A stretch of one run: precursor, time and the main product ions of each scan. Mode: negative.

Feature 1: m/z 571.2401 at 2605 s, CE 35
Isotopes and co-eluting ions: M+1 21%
363.2095 : 100%; 405.2067 : 9%
525.0261 : 12%

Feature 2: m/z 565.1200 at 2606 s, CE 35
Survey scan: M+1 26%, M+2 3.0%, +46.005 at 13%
172.9337 : 9%; 193.0045 : 7%
197.1120 : 9%; 261.1244 : 4%
265.1969 : 6%; 323.1607 : 6%
327.1940 : 12%; 367.1118 : 100%
371.1159 : 94%; 389.1071 : 12%

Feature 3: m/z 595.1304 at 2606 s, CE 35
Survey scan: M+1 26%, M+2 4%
172.9596 : 6%; 197.1154 : 5%
223.1094 : 9%; 285.2001 : 7%
286.1868 : 6%; 327.1180 : 15%
369.2497 : 5%; 371.0642 : 90%
389.1714 : 14%; 397.0509 : 100%

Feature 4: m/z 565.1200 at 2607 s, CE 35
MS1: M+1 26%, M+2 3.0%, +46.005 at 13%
173.0021 : 11%; 193.0716 : 6%
197.0259 : 8%; 265.0329 : 4%
327.1890 : 15%; 367.0978 : 100%
368.1710 : 8%; 371.0721 : 90%
372.1451 : 10%; 389.1038 : 9%

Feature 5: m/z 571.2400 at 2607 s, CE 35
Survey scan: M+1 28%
363.2089 : 100%; 405.2639 : 9%
525.1333 : 12%

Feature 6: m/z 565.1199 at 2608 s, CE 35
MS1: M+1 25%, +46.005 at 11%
172.9417 : 9%; 193.1156 : 6%
197.1241 : 7%; 265.1453 : 5%
327.1547 : 13%; 367.0689 : 100%
368.0373 : 5%; 371.0704 : 91%
389.1570 : 7%; 546.8945 : 4%

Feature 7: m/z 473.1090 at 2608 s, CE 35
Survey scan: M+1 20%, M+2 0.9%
269.0617 : 87%; 270.0626 : 100%
413.2080 : 4%; 414.2895 : 5%

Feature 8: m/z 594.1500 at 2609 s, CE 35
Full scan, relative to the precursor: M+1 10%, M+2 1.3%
255.0825 : 20%; 269.1431 : 15%
284.0367 : 100%; 285.0548 : 55%
327.1797 : 9%; 371.1579 : 11%
429.1816 : 64%; 430.2308 : 14%
431.1841 : 47%; 447.1722 : 13%

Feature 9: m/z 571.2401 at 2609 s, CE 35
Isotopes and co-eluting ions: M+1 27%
363.1880 : 100%; 405.2073 : 10%
485.1448 : 6%; 524.9948 : 14%

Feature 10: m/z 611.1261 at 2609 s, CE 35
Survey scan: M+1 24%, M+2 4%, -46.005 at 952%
197.1053 : 20%; 265.1921 : 23%
309.0759 : 9%; 353.0303 : 8%
371.0877 : 7%; 389.1637 : 25%
413.0388 : 47%; 550.2731 : 13%
550.9658 : 100%; 564.0000 : 9%

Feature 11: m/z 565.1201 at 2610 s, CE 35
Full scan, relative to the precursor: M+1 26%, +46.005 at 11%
172.9948 : 7%; 193.0425 : 6%
265.1685 : 6%; 327.1675 : 12%
367.1087 : 100%; 368.1743 : 8%
371.0335 : 81%; 372.1703 : 7%
389.2214 : 7%; 546.8966 : 5%

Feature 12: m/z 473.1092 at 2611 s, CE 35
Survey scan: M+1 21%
269.0596 : 69%; 270.1753 : 100%
414.1582 : 4%

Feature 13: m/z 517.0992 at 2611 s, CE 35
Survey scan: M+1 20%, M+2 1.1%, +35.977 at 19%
205.0849 : 4%; 249.0998 : 6%
267.1299 : 100%; 292.1554 : 4%
455.3315 : 4%; 457.2893 : 5%
473.1165 : 3%; 481.2742 : 3%
499.3393 : 10%

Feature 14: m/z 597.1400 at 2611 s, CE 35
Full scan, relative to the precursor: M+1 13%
223.1526 : 11%; 327.2023 : 13%
371.0770 : 100%; 372.1020 : 70%
373.0565 : 18%; 389.1154 : 12%
390.1617 : 12%; 397.0786 : 57%
398.0746 : 99%; 399.1018 : 31%

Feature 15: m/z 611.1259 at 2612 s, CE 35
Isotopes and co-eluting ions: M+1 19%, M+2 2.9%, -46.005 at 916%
197.0710 : 29%; 265.1577 : 24%
309.1363 : 13%; 353.1732 : 8%
369.1484 : 11%; 371.2297 : 9%
389.1277 : 19%; 413.0002 : 52%
550.4470 : 20%; 551.0488 : 100%

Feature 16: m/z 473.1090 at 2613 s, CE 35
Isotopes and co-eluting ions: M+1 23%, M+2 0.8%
269.0718 : 100%; 270.0827 : 85%

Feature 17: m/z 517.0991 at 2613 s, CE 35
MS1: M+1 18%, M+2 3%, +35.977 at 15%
249.0473 : 8%; 267.0775 : 100%
455.2490 : 8%; 457.1289 : 9%
473.4296 : 4%; 484.1499 : 4%
499.2526 : 13%

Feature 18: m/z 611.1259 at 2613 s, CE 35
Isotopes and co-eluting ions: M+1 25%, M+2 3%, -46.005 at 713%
197.0604 : 27%; 265.1347 : 26%
308.9406 : 14%; 353.0196 : 9%
368.9575 : 8%; 371.0823 : 10%
389.0700 : 17%; 412.9942 : 61%
550.3934 : 17%; 551.0638 : 100%

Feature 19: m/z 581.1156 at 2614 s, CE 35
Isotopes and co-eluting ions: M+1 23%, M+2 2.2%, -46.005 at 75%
196.9797 : 12%; 215.0309 : 6%
235.2346 : 6%; 265.1307 : 13%
309.0145 : 9%; 383.0579 : 37%
389.1700 : 8%; 413.1092 : 25%
473.0516 : 9%; 521.0585 : 100%

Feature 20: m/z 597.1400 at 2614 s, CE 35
172.9982 : 12%; 327.1693 : 12%
371.0696 : 92%; 372.0849 : 92%
373.0930 : 13%; 389.1374 : 12%
390.2104 : 18%; 397.0549 : 55%
398.0545 : 100%; 399.0709 : 35%

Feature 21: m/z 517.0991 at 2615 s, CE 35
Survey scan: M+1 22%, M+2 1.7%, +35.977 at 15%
249.1426 : 7%; 267.1686 : 100%
341.3043 : 3%; 455.2045 : 7%
457.2948 : 8%; 471.1031 : 4%
473.1482 : 4%; 499.3599 : 7%

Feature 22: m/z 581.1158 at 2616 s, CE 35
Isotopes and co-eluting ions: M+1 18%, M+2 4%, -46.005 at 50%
167.0376 : 8%; 197.0490 : 20%
235.1207 : 7%; 265.1920 : 15%
309.0979 : 7%; 383.0650 : 31%
412.9670 : 25%; 473.0880 : 12%
474.1967 : 10%; 520.9637 : 100%

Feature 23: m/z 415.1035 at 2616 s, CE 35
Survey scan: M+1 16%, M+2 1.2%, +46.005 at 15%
252.0548 : 71%; 253.0810 : 100%
267.0975 : 3%; 295.1956 : 13%
325.1639 : 5%

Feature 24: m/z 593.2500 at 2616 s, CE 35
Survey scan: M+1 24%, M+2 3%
255.1101 : 5%; 269.1086 : 33%
284.0317 : 21%; 285.0806 : 8%
311.3171 : 4%; 327.1575 : 3%
341.1078 : 6%; 371.2302 : 25%
429.2661 : 10%; 431.1740 : 100%

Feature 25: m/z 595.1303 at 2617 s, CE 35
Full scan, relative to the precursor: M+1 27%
172.9886 : 10%; 197.1233 : 11%
327.2082 : 16%; 328.1488 : 11%
371.0751 : 100%; 372.0811 : 74%
373.1221 : 14%; 397.0928 : 44%
398.1067 : 80%; 399.1152 : 48%

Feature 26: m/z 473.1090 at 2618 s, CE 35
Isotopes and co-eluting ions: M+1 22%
269.0495 : 100%

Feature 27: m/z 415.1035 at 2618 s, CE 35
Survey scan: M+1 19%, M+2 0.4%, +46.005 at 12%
252.0632 : 71%; 253.0660 : 100%
267.1784 : 3%; 295.0857 : 13%
325.1081 : 3%

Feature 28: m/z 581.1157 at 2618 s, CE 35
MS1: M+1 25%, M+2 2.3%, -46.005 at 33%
197.1101 : 19%; 235.1875 : 10%
265.1314 : 18%; 308.9790 : 7%
383.1100 : 33%; 389.2581 : 8%
412.8894 : 27%; 473.1261 : 13%
474.1388 : 7%; 520.9742 : 100%

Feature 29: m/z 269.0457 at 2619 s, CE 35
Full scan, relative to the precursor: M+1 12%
181.0113 : 32%; 195.0594 : 25%
197.1014 : 31%; 199.1230 : 15%
213.0615 : 38%; 223.2297 : 15%
224.1695 : 25%; 225.0732 : 100%
239.9966 : 31%; 241.0623 : 73%

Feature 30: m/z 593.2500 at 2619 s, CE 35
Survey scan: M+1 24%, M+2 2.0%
255.1057 : 5%; 269.2287 : 40%
284.0330 : 21%; 285.1464 : 13%
341.1406 : 7%; 371.1661 : 28%
429.1611 : 13%; 431.2933 : 100%
447.1521 : 5%; 549.0993 : 5%

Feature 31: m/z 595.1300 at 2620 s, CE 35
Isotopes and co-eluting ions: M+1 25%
172.9315 : 7%; 197.0138 : 11%
223.0921 : 11%; 327.1429 : 21%
353.0911 : 6%; 371.0498 : 100%
389.1254 : 24%; 397.1125 : 95%
432.1947 : 14%; 576.9391 : 8%

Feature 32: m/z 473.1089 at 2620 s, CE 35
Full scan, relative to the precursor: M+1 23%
269.0513 : 100%

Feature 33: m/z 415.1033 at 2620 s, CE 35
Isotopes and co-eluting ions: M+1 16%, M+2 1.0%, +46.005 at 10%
251.9990 : 69%; 253.0574 : 100%
254.1399 : 5%; 295.0909 : 13%
325.2046 : 4%

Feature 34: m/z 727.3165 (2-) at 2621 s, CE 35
355.2361 : 3%; 452.2916 : 20%
652.2162 : 3%; 661.0932 : 11%
669.8753 : 7%; 700.7732 : 11%
709.6630 : 100%; 710.5311 : 8%
984.4064 : 16%; 1002.4057 : 7%

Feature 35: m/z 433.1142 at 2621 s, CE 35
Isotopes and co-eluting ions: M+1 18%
271.1066 : 100%; 313.1307 : 10%

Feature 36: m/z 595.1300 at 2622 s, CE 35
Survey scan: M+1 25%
172.9741 : 7%; 197.0686 : 7%
223.1438 : 10%; 327.1194 : 17%
371.1602 : 77%; 389.1253 : 20%
391.1584 : 7%; 397.1136 : 100%
432.2578 : 12%; 433.2126 : 11%

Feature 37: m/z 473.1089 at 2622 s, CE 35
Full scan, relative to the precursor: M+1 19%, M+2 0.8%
269.0765 : 100%

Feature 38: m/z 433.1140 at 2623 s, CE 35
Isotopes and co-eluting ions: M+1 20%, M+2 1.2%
271.0833 : 100%; 313.1508 : 12%

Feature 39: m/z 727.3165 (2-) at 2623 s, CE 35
355.2358 : 3%; 452.2642 : 15%
652.3166 : 3%; 661.1277 : 10%
669.9680 : 6%; 700.8763 : 8%
709.6885 : 100%; 710.5391 : 10%
984.4236 : 12%; 1002.4695 : 6%

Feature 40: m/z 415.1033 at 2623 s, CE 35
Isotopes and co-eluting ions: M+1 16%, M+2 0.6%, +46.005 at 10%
252.1512 : 69%; 253.1248 : 100%
254.0980 : 16%; 295.1179 : 13%

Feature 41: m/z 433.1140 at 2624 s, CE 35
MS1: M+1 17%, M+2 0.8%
271.0934 : 100%; 313.1167 : 11%

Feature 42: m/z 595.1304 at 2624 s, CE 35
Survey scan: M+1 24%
197.0188 : 11%; 223.0924 : 13%
327.1060 : 21%; 371.1507 : 88%
389.1457 : 26%; 391.3137 : 8%
397.0634 : 100%; 433.2627 : 10%
557.9504 : 8%; 559.1371 : 11%

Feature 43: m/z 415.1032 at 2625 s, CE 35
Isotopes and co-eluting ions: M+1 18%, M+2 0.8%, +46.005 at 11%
252.0997 : 62%; 253.0760 : 100%
254.0610 : 18%; 295.0930 : 12%

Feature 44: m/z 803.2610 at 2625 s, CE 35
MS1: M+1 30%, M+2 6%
249.1145 : 7%; 267.0350 : 4%
309.0686 : 5%; 437.3734 : 5%
455.3190 : 16%; 473.1835 : 100%
491.3205 : 47%; 515.2323 : 5%
635.2598 : 71%; 785.3432 : 30%

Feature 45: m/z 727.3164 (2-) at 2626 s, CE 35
452.2939 : 17%; 661.1321 : 10%
669.8786 : 6%; 700.8444 : 13%
709.6658 : 100%; 710.3812 : 12%
984.4077 : 14%; 1002.4224 : 7%

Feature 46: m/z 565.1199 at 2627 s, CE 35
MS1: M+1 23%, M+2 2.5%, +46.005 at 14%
172.9203 : 16%; 193.0912 : 10%
197.0456 : 8%; 327.1163 : 15%
341.2109 : 10%; 361.3716 : 10%
367.0845 : 100%; 371.1783 : 88%
389.1630 : 11%; 397.1640 : 8%

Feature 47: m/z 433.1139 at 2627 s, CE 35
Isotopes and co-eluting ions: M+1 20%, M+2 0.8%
271.1187 : 100%; 272.1136 : 16%
313.0884 : 12%

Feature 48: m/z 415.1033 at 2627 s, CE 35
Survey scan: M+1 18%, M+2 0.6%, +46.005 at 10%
252.1742 : 73%; 253.0943 : 100%
254.0638 : 19%; 295.0774 : 12%
296.1706 : 3%; 325.1575 : 3%

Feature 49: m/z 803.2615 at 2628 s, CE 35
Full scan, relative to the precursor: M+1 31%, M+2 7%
249.1856 : 7%; 267.1442 : 5%
428.9222 : 8%; 455.2908 : 15%
473.2204 : 85%; 491.2952 : 48%
515.2402 : 6%; 617.2731 : 8%
635.2362 : 100%; 785.2012 : 46%

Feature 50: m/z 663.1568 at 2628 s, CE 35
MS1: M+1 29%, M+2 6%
253.1177 : 100%; 319.1451 : 37%
320.1151 : 12%; 343.1670 : 9%
587.3632 : 42%; 617.0915 : 16%
618.8199 : 32%; 631.3398 : 75%
641.1658 : 8%; 645.0587 : 23%

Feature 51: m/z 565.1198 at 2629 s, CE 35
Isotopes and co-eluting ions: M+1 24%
172.9164 : 12%; 193.1142 : 7%
197.0490 : 6%; 327.1882 : 13%
341.1339 : 5%; 361.3162 : 15%
367.1449 : 100%; 371.0334 : 77%
389.2068 : 10%; 397.0557 : 4%

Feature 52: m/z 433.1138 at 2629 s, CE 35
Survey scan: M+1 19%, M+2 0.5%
271.1157 : 100%; 272.1387 : 11%
313.1099 : 10%

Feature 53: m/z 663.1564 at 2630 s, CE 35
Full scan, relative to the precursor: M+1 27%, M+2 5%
253.0583 : 100%; 319.1701 : 41%
320.1478 : 7%; 343.1454 : 11%
533.3510 : 6%; 587.3998 : 40%
617.0844 : 19%; 618.8835 : 57%
631.3524 : 92%; 645.2142 : 17%

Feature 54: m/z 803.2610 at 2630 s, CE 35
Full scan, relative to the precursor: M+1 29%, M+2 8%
249.0739 : 11%; 455.2511 : 11%
473.2782 : 100%; 491.2420 : 39%
497.0467 : 5%; 533.2031 : 5%
617.1332 : 8%; 635.3084 : 72%
771.4718 : 6%; 785.3132 : 35%

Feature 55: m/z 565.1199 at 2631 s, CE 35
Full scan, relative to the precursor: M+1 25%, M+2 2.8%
172.9685 : 12%; 193.0173 : 7%
197.0885 : 9%; 269.1292 : 6%
323.1627 : 6%; 327.1166 : 17%
361.2631 : 14%; 367.0963 : 100%
371.0610 : 94%; 389.1157 : 13%

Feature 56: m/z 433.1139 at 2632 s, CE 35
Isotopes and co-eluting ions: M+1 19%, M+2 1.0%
271.1549 : 100%; 272.1127 : 8%
313.1252 : 9%

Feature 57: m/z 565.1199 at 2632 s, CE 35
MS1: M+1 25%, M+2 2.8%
172.9641 : 9%; 193.1042 : 6%
197.1141 : 9%; 327.2166 : 12%
361.2573 : 15%; 367.0697 : 100%
368.1024 : 9%; 371.0562 : 89%
372.1144 : 8%; 389.0801 : 11%

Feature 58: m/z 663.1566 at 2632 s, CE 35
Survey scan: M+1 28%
253.0735 : 100%; 319.2397 : 25%
343.1310 : 4%; 519.2501 : 5%
587.3690 : 24%; 613.2005 : 5%
617.0991 : 14%; 618.6851 : 33%
631.2599 : 29%; 645.3439 : 4%

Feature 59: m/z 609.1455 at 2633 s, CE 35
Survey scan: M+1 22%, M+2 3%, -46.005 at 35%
269.1415 : 36%; 327.1182 : 3%
367.1948 : 4%; 371.1371 : 7%
562.8874 : 100%; 565.1259 : 5%

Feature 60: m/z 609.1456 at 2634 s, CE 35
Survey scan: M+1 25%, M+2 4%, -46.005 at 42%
269.0761 : 42%; 371.1877 : 5%
562.8591 : 100%; 565.3552 : 6%

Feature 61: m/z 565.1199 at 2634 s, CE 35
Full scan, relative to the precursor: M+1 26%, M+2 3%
173.0269 : 8%; 193.1279 : 7%
197.1259 : 6%; 265.1387 : 4%
327.1668 : 14%; 361.3426 : 13%
367.1039 : 100%; 371.0845 : 98%
389.1289 : 9%; 546.9277 : 5%

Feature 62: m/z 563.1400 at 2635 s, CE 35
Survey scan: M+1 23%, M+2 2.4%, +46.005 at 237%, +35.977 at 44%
269.0836 : 100%; 517.1298 : 6%

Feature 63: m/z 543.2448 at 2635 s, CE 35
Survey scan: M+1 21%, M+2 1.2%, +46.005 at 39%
317.2296 : 72%; 335.3291 : 80%
497.3951 : 100%; 498.9035 : 4%
525.4094 : 90%

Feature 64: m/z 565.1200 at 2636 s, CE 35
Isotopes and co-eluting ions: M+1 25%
172.9253 : 9%; 193.0439 : 7%
196.9691 : 6%; 327.1874 : 12%
361.3362 : 13%; 367.0898 : 100%
368.1078 : 4%; 371.0632 : 85%
372.1119 : 5%; 389.1168 : 7%

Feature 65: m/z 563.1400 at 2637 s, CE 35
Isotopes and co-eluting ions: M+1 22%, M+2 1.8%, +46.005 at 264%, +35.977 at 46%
269.0115 : 100%; 517.2227 : 3%

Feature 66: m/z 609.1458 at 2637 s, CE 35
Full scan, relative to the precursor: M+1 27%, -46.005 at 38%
269.1412 : 17%; 371.1952 : 3%
410.9817 : 5%; 562.9059 : 100%
563.9697 : 22%; 565.0646 : 5%

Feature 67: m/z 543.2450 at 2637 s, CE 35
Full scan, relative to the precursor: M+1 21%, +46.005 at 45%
317.2430 : 63%; 319.3699 : 3%
335.3158 : 64%; 497.3685 : 100%
499.2975 : 4%; 525.4120 : 81%

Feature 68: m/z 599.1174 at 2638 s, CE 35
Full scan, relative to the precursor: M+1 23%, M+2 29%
269.0867 : 100%; 562.7970 : 8%
581.3475 : 6%

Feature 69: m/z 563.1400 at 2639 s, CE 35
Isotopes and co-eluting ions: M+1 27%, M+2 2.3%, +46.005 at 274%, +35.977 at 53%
269.0733 : 100%

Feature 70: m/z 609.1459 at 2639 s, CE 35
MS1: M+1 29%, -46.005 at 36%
269.1423 : 22%; 270.1229 : 5%
323.0910 : 4%; 327.1080 : 5%
371.0904 : 7%; 411.1169 : 4%
562.8701 : 100%; 563.9349 : 24%
565.0941 : 12%

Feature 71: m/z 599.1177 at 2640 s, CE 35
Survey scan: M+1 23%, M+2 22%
269.0916 : 100%; 563.0182 : 6%
581.4003 : 3%

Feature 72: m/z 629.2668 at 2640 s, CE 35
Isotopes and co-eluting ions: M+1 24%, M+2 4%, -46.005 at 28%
269.1484 : 3%; 583.3429 : 100%

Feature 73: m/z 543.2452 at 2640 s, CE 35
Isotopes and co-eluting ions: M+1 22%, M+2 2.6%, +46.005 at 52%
317.2656 : 73%; 319.2505 : 3%
335.2764 : 78%; 497.3397 : 100%
499.3522 : 4%; 525.2718 : 98%

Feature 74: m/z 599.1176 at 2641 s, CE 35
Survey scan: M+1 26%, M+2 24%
269.1170 : 100%; 562.9547 : 7%

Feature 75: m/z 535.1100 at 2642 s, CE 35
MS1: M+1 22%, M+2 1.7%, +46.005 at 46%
173.0058 : 10%; 193.1647 : 7%
235.1352 : 6%; 261.1208 : 6%
297.2132 : 14%; 323.0834 : 6%
341.1631 : 100%; 354.2559 : 7%
359.1473 : 10%; 367.0979 : 80%

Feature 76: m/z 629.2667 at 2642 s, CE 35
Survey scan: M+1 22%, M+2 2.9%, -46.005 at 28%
269.1424 : 4%; 583.3066 : 100%

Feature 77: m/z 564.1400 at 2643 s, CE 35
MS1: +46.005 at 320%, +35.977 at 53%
269.0740 : 100%; 270.0461 : 31%

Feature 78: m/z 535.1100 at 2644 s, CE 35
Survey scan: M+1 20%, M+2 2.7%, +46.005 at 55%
167.1028 : 5%; 173.0001 : 12%
193.0000 : 8%; 297.1221 : 15%
323.1033 : 5%; 341.1649 : 100%
354.1927 : 4%; 359.1415 : 10%
367.1190 : 76%; 516.5765 : 5%

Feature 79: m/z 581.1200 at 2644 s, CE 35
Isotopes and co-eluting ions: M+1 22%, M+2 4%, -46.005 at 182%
197.0977 : 9%; 235.0229 : 9%
265.1041 : 17%; 308.9839 : 11%
383.0468 : 37%; 412.9902 : 26%
437.2903 : 10%; 521.0524 : 100%
543.3137 : 10%; 544.3373 : 14%

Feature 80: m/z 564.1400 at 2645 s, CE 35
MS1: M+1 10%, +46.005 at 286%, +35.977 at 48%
269.0712 : 100%; 270.0651 : 40%
520.4120 : 5%

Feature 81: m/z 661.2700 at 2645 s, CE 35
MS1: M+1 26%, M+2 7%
232.8667 : 15%; 292.9526 : 22%
311.0357 : 8%; 334.9529 : 6%
465.2058 : 11%; 517.2479 : 100%
559.4339 : 11%; 614.8101 : 8%
625.1063 : 6%; 643.3998 : 21%

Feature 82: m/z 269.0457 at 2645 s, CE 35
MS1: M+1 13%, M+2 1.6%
179.9729 : 19%; 181.0634 : 60%
197.1425 : 28%; 199.0035 : 25%
201.1068 : 33%; 213.1469 : 20%
224.1167 : 35%; 225.0630 : 100%
227.1164 : 17%; 241.0235 : 33%

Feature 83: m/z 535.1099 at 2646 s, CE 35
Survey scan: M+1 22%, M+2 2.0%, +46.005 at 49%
167.0509 : 5%; 172.9853 : 9%
193.0919 : 6%; 297.1828 : 14%
323.1191 : 8%; 341.1413 : 100%
359.1087 : 12%; 367.0836 : 97%
491.3952 : 5%; 517.1373 : 4%

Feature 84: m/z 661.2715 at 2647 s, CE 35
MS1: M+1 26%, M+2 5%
191.0297 : 5%; 232.8546 : 17%
293.0267 : 17%; 311.0395 : 10%
464.0060 : 10%; 465.2576 : 9%
479.2140 : 6%; 517.3234 : 100%
559.4887 : 9%; 643.2209 : 27%

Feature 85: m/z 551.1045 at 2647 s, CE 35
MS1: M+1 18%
167.0466 : 14%; 170.9838 : 4%
207.0093 : 6%; 235.0786 : 11%
278.9492 : 8%; 299.1868 : 5%
323.0242 : 6%; 339.0275 : 5%
383.0774 : 46%; 491.0897 : 100%

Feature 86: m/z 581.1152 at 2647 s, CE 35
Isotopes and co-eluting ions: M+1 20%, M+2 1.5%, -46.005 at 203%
197.0469 : 16%; 235.0037 : 6%
265.1447 : 14%; 309.0493 : 12%
383.1098 : 34%; 412.9985 : 24%
436.0607 : 8%; 437.3694 : 14%
478.2979 : 10%; 521.0620 : 100%

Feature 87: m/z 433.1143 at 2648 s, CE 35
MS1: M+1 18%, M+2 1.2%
271.0666 : 100%; 313.2238 : 12%

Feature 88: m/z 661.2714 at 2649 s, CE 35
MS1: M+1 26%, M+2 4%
232.9680 : 18%; 293.0005 : 22%
311.1457 : 10%; 464.2530 : 6%
465.2069 : 16%; 479.2656 : 5%
517.3386 : 100%; 559.4102 : 16%
613.2557 : 6%; 643.2296 : 24%

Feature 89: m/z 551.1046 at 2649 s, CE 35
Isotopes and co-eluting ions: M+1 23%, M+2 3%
167.0590 : 14%; 171.0283 : 5%
235.0437 : 16%; 278.9004 : 9%
323.0500 : 7%; 339.0205 : 5%
382.9866 : 57%; 491.0516 : 100%

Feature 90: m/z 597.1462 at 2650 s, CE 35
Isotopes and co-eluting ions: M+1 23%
197.0998 : 13%; 225.1959 : 17%
265.0676 : 11%; 293.2408 : 12%
327.2385 : 13%; 355.1531 : 17%
371.1776 : 94%; 399.0771 : 100%
552.2477 : 8%; 560.1387 : 7%

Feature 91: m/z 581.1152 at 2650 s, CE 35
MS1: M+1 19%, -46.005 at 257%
166.9972 : 10%; 196.9123 : 21%
235.0402 : 14%; 382.9538 : 29%
389.2029 : 11%; 413.0314 : 31%
436.2423 : 17%; 478.2354 : 11%
518.2165 : 11%; 520.9971 : 100%

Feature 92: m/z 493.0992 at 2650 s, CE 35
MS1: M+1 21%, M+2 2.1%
172.9092 : 22%; 197.0341 : 9%
251.0691 : 12%; 265.1395 : 8%
295.0951 : 100%; 327.1871 : 19%
371.1005 : 94%; 447.2408 : 5%
474.3735 : 11%; 475.2628 : 7%

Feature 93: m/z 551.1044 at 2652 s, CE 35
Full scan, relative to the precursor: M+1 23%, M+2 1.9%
167.0339 : 15%; 235.1002 : 11%
279.0422 : 6%; 299.3160 : 4%
323.0853 : 4%; 339.1158 : 6%
383.0362 : 45%; 490.9992 : 100%

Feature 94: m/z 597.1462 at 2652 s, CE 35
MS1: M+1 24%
172.9069 : 10%; 197.1305 : 10%
225.1855 : 9%; 265.1340 : 8%
293.2235 : 10%; 327.1612 : 12%
371.0808 : 100%; 372.0877 : 8%
399.0730 : 88%; 578.8047 : 8%

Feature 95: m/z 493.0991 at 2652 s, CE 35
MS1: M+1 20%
172.9795 : 29%; 189.0661 : 10%
197.0914 : 10%; 251.2362 : 11%
265.2403 : 11%; 286.2433 : 7%
295.0661 : 95%; 327.1391 : 27%
371.1790 : 100%; 475.0877 : 14%

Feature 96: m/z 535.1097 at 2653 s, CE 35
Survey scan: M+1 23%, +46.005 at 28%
172.9353 : 11%; 193.0276 : 7%
297.1423 : 12%; 323.1545 : 5%
341.0928 : 100%; 342.1149 : 15%
359.1332 : 11%; 367.0794 : 89%
368.0265 : 15%; 517.0118 : 6%

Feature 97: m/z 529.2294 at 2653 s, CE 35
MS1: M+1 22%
178.8871 : 24%; 187.1019 : 27%
205.1319 : 25%; 259.1676 : 28%
277.1331 : 37%; 349.1443 : 34%
367.1783 : 35%; 385.1625 : 100%
485.2531 : 51%; 511.3987 : 43%

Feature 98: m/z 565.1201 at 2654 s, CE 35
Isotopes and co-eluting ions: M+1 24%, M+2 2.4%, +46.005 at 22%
173.0106 : 12%; 269.0717 : 12%
270.1856 : 13%; 327.0637 : 16%
341.0591 : 15%; 361.2117 : 48%
367.1392 : 100%; 371.0953 : 85%
389.1612 : 11%; 397.1324 : 16%

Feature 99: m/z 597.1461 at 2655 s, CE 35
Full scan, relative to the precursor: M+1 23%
197.0742 : 11%; 225.1755 : 11%
265.0941 : 8%; 327.1158 : 13%
355.2474 : 12%; 371.1530 : 100%
398.4241 : 12%; 399.0983 : 73%
578.3681 : 8%; 579.1553 : 8%

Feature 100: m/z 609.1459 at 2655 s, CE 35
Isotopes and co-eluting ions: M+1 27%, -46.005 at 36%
197.0265 : 36%; 265.1896 : 27%
309.1115 : 10%; 371.0984 : 13%
389.1926 : 10%; 412.9113 : 64%
506.7396 : 11%; 550.8876 : 100%
563.8977 : 21%; 566.1984 : 14%

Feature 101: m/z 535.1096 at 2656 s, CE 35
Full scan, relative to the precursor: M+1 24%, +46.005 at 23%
173.0053 : 11%; 193.1191 : 6%
297.1832 : 11%; 323.1599 : 4%
341.1063 : 100%; 342.0710 : 15%
359.1165 : 8%; 367.0829 : 99%
368.1531 : 21%; 517.0455 : 6%

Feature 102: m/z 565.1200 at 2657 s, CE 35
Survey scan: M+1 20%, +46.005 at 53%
172.9525 : 14%; 269.1642 : 13%
270.1730 : 12%; 327.1851 : 17%
341.1342 : 18%; 361.2866 : 68%
367.0990 : 96%; 371.0354 : 100%
397.0691 : 22%; 403.1416 : 14%

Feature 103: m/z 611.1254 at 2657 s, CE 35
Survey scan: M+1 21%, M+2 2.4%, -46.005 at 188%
197.0645 : 46%; 265.1029 : 33%
309.0803 : 14%; 371.0807 : 14%
389.1807 : 14%; 412.9695 : 66%
550.3804 : 13%; 551.0149 : 100%
563.9698 : 12%; 566.1693 : 17%

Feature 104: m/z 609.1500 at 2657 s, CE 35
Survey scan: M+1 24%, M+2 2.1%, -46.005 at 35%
197.0972 : 7%; 269.1582 : 35%
285.1458 : 6%; 327.1777 : 12%
367.2887 : 13%; 371.0301 : 21%
562.8969 : 100%; 564.1720 : 12%
565.2076 : 47%; 573.2019 : 7%

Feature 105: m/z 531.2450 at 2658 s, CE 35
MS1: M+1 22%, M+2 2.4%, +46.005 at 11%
349.3231 : 21%; 350.3860 : 44%
351.3712 : 14%; 386.4069 : 14%
387.3129 : 51%; 429.2318 : 100%
486.8898 : 35%; 495.0826 : 33%
512.5678 : 16%; 513.5028 : 29%

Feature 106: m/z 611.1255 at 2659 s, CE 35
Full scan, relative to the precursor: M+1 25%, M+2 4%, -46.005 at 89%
197.0656 : 36%; 237.0738 : 9%
265.0960 : 33%; 309.0989 : 12%
353.1488 : 8%; 371.1401 : 8%
413.0430 : 54%; 550.9269 : 100%
564.0202 : 11%; 566.1508 : 13%

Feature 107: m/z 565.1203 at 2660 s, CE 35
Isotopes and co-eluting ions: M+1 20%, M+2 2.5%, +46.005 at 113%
270.1736 : 11%; 327.1448 : 12%
341.1180 : 12%; 361.2809 : 100%
367.1625 : 77%; 371.0494 : 59%
384.0064 : 10%; 389.2134 : 11%
397.0978 : 9%; 547.1367 : 10%

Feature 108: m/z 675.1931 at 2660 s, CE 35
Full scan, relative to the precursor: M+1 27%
269.0831 : 10%; 311.1450 : 31%
345.2121 : 8%; 405.2523 : 16%
429.1802 : 9%; 479.1660 : 100%
489.1528 : 13%; 493.1305 : 10%
507.2057 : 51%; 657.0331 : 25%

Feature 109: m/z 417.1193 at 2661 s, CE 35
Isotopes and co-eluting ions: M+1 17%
255.0784 : 100%

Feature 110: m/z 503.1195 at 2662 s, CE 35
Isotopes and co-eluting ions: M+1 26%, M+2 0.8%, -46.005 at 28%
253.0660 : 81%; 457.1693 : 100%

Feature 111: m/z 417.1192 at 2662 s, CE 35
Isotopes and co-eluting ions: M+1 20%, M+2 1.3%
255.0533 : 100%

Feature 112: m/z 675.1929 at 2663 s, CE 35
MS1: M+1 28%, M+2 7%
311.2029 : 37%; 315.1946 : 13%
345.2484 : 10%; 387.2589 : 11%
405.2393 : 18%; 479.1857 : 100%
489.2736 : 10%; 507.1343 : 60%
533.2861 : 9%; 657.2104 : 31%

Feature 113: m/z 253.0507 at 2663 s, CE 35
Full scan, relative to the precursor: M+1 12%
197.0878 : 29%; 207.1558 : 14%
209.1191 : 90%; 210.1153 : 12%
210.8700 : 15%; 222.9048 : 12%
224.2035 : 42%; 225.1536 : 100%
226.0546 : 29%; 235.2470 : 29%

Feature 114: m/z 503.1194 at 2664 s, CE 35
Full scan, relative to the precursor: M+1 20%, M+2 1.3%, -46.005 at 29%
253.1812 : 76%; 457.2015 : 100%

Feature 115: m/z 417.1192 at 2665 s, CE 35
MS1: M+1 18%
255.0758 : 100%

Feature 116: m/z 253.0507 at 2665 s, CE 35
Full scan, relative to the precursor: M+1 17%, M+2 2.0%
134.9577 : 15%; 138.8723 : 12%
197.1702 : 42%; 207.9906 : 22%
209.0469 : 82%; 210.0199 : 15%
223.2560 : 32%; 224.1336 : 63%
225.1496 : 100%; 235.1315 : 14%

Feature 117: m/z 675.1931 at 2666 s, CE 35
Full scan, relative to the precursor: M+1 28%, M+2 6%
209.1031 : 11%; 311.0801 : 25%
345.1464 : 11%; 387.2518 : 8%
405.1308 : 17%; 479.1611 : 100%
489.1870 : 14%; 493.1320 : 11%
507.1244 : 47%; 657.1226 : 20%

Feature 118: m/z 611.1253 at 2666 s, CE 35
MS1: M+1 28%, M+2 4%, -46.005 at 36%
197.0569 : 47%; 237.1270 : 8%
265.1238 : 29%; 309.0025 : 16%
353.3077 : 7%; 369.0992 : 10%
412.9531 : 81%; 414.0020 : 13%
551.0098 : 100%; 552.0790 : 38%

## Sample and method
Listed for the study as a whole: food metagenome, blank sample
Instrument: LTQ-FT (Thermo Fisher Scientific)
Sample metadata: food: Tofu; organism: food metagenome
Study: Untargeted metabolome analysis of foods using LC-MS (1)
